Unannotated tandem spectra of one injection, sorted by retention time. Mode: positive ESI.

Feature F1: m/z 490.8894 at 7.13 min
mz=489.352 int=28
mz=488.319 int=57
mz=487.826 int=25
mz=482.850 int=38
mz=482.349 int=100
mz=438.337 int=28
mz=395.221 int=40
mz=392.746 int=93
mz=384.236 int=46
mz=342.683 int=26
mz=330.215 int=25
mz=329.305 int=40
mz=327.763 int=36
mz=309.194 int=35
mz=289.160 int=37
mz=285.279 int=36
mz=283.744 int=25
mz=276.153 int=25
mz=252.167 int=32
mz=230.160 int=27
mz=228.126 int=24
mz=221.137 int=50
mz=200.149 int=24
mz=177.111 int=43
mz=166.089 int=25
mz=133.085 int=41
mz=123.117 int=33
mz=105.072 int=31

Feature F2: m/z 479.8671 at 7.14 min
mz=478.358 int=20
mz=477.861 int=48
mz=477.357 int=50
mz=472.822 int=6
mz=472.327 int=13
mz=471.824 int=31
mz=471.322 int=100
mz=470.354 int=23
mz=469.850 int=24
mz=469.347 int=64
mz=468.845 int=89
mz=460.331 int=7
mz=384.230 int=6
mz=377.217 int=7
mz=373.716 int=9
mz=373.211 int=21
mz=370.734 int=13
mz=362.222 int=6
mz=330.231 int=8
mz=329.306 int=10
mz=328.263 int=6
mz=243.154 int=6
mz=241.257 int=7
mz=239.143 int=6
mz=221.141 int=11
mz=177.113 int=17
mz=133.086 int=24
mz=102.067 int=10

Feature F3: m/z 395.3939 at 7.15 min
mz=327.307 int=17
mz=297.254 int=16
mz=289.287 int=16
mz=275.274 int=36
mz=255.211 int=35
mz=247.244 int=19
mz=242.198 int=15
mz=241.195 int=28
mz=227.179 int=24
mz=215.178 int=22
mz=213.164 int=28
mz=201.162 int=20
mz=199.152 int=18
mz=175.147 int=16
mz=173.134 int=18
mz=159.117 int=62
mz=147.116 int=28
mz=145.102 int=100
mz=143.086 int=16
mz=133.101 int=66
mz=131.086 int=34
mz=129.070 int=19
mz=119.087 int=18
mz=111.115 int=20
mz=109.100 int=20
mz=107.086 int=21
mz=105.070 int=24
mz=95.085 int=19

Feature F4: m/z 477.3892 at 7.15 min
mz=475.847 int=3
mz=475.348 int=3
mz=475.321 int=3
mz=472.328 int=8
mz=471.824 int=23
mz=471.323 int=35
mz=470.348 int=5
mz=469.848 int=19
mz=469.345 int=57
mz=468.844 int=100
mz=460.840 int=8
mz=460.329 int=13
mz=457.799 int=4
mz=426.324 int=3
mz=373.711 int=4
mz=373.208 int=9
mz=371.275 int=3
mz=370.735 int=9
mz=363.223 int=4
mz=362.723 int=4
mz=362.222 int=8
mz=349.779 int=3
mz=330.235 int=4
mz=329.303 int=3
mz=285.278 int=5
mz=254.141 int=3
mz=221.139 int=6
mz=133.086 int=8

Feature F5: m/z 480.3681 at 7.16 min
mz=478.360 int=23
mz=477.861 int=28
mz=477.360 int=33
mz=472.839 int=7
mz=472.325 int=26
mz=471.826 int=42
mz=471.325 int=100
mz=470.863 int=12
mz=470.344 int=10
mz=469.848 int=27
mz=469.345 int=47
mz=468.844 int=86
mz=460.836 int=7
mz=460.332 int=16
mz=447.347 int=7
mz=373.216 int=25
mz=370.738 int=8
mz=362.726 int=11
mz=362.223 int=13
mz=285.279 int=13
mz=276.150 int=16
mz=254.141 int=14
mz=243.151 int=9
mz=232.129 int=8
mz=221.138 int=8
mz=177.110 int=15
mz=175.090 int=7
mz=133.086 int=32

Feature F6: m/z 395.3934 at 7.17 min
mz=329.319 int=26
mz=301.289 int=32
mz=289.286 int=32
mz=283.242 int=29
mz=261.258 int=38
mz=255.210 int=26
mz=241.194 int=29
mz=213.163 int=37
mz=207.211 int=43
mz=201.161 int=32
mz=187.148 int=46
mz=173.132 int=25
mz=161.130 int=23
mz=160.119 int=23
mz=159.115 int=63
mz=147.118 int=36
mz=146.104 int=28
mz=145.104 int=84
mz=142.076 int=26
mz=137.135 int=24
mz=133.100 int=100
mz=131.087 int=53
mz=125.132 int=27
mz=121.099 int=28
mz=119.088 int=30
mz=111.122 int=34
mz=109.102 int=65
mz=105.069 int=59

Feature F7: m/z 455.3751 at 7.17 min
mz=450.817 int=5
mz=450.317 int=10
mz=449.811 int=35
mz=449.310 int=66
mz=447.839 int=12
mz=447.332 int=53
mz=446.832 int=100
mz=440.730 int=5
mz=438.321 int=10
mz=421.348 int=5
mz=352.204 int=6
mz=351.704 int=10
mz=351.198 int=22
mz=350.988 int=4
mz=349.223 int=6
mz=348.721 int=9
mz=340.211 int=6
mz=325.288 int=7
mz=295.693 int=7
mz=286.278 int=6
mz=285.277 int=7
mz=257.160 int=4
mz=245.225 int=10
mz=221.150 int=7
mz=188.102 int=8
mz=177.114 int=6
mz=133.086 int=10
mz=127.148 int=6

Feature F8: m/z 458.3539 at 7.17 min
mz=456.352 int=9
mz=455.844 int=8
mz=455.343 int=19
mz=450.821 int=4
mz=450.312 int=16
mz=449.811 int=65
mz=449.310 int=100
mz=449.239 int=5
mz=447.834 int=12
mz=447.332 int=30
mz=446.833 int=35
mz=438.319 int=6
mz=435.283 int=6
mz=352.203 int=6
mz=351.703 int=11
mz=351.201 int=11
mz=340.715 int=8
mz=340.205 int=5
mz=326.292 int=7
mz=298.183 int=5
mz=277.098 int=4
mz=276.162 int=6
mz=243.151 int=9
mz=232.131 int=7
mz=189.163 int=7
mz=177.113 int=7
mz=144.072 int=9
mz=133.085 int=13

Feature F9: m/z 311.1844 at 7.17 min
mz=309.132 int=13
mz=293.281 int=15
mz=293.216 int=12
mz=284.247 int=12
mz=275.255 int=11
mz=267.148 int=14
mz=255.120 int=11
mz=237.089 int=15
mz=177.053 int=13
mz=163.149 int=11
mz=162.098 int=14
mz=161.095 int=100
mz=149.058 int=11
mz=146.073 int=22
mz=135.045 int=83
mz=125.127 int=11
mz=119.084 int=11
mz=119.040 int=12
mz=118.076 int=15
mz=117.069 int=14
mz=115.054 int=13
mz=109.104 int=15
mz=107.083 int=14
mz=107.057 int=16
mz=105.068 int=11

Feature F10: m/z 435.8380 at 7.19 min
mz=433.830 int=19
mz=433.334 int=14
mz=429.306 int=10
mz=428.301 int=23
mz=427.799 int=47
mz=427.511 int=7
mz=427.298 int=100
mz=425.819 int=14
mz=425.320 int=28
mz=424.817 int=36
mz=417.337 int=16
mz=416.801 int=9
mz=401.350 int=7
mz=399.322 int=8
mz=375.201 int=10
mz=365.137 int=9
mz=354.180 int=7
mz=329.188 int=38
mz=318.200 int=8
mz=306.738 int=7
mz=286.268 int=7
mz=286.211 int=10
mz=285.273 int=8
mz=243.152 int=9
mz=232.133 int=11
mz=221.141 int=11
mz=188.117 int=7
mz=188.096 int=7

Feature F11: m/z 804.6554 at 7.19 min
mz=802.560 int=15
mz=801.559 int=16
mz=801.520 int=24
mz=801.463 int=16
mz=801.400 int=18
mz=790.596 int=15
mz=788.593 int=47
mz=787.582 int=100
mz=684.293 int=14
mz=656.792 int=13
mz=493.335 int=22
mz=333.210 int=13
mz=325.265 int=17
mz=311.188 int=20
mz=309.191 int=19
mz=285.279 int=14
mz=273.852 int=13
mz=249.191 int=13
mz=241.254 int=12
mz=223.133 int=13
mz=222.219 int=13
mz=221.137 int=23
mz=178.123 int=12
mz=177.110 int=17
mz=147.113 int=14
mz=140.080 int=13
mz=133.091 int=13
mz=131.065 int=12

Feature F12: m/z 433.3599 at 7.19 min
mz=431.349 int=11
mz=427.796 int=53
mz=427.298 int=100
mz=426.846 int=10
mz=425.818 int=21
mz=425.318 int=46
mz=424.820 int=65
mz=417.334 int=11
mz=416.313 int=12
mz=401.342 int=9
mz=371.777 int=10
mz=354.155 int=13
mz=349.771 int=9
mz=329.188 int=14
mz=326.707 int=13
mz=318.193 int=12
mz=308.145 int=11
mz=302.203 int=9
mz=288.185 int=8
mz=285.272 int=10
mz=254.141 int=9
mz=232.125 int=12
mz=218.092 int=9
mz=199.149 int=12
mz=188.016 int=9
mz=156.101 int=9
mz=155.040 int=8
mz=133.088 int=19

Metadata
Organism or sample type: Homo sapiens
MS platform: maXis
Preparation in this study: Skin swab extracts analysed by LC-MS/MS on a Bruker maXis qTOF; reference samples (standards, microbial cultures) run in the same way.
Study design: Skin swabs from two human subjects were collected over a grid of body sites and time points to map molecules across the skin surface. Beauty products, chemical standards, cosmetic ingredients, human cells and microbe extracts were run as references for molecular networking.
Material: skin swab
Dataset: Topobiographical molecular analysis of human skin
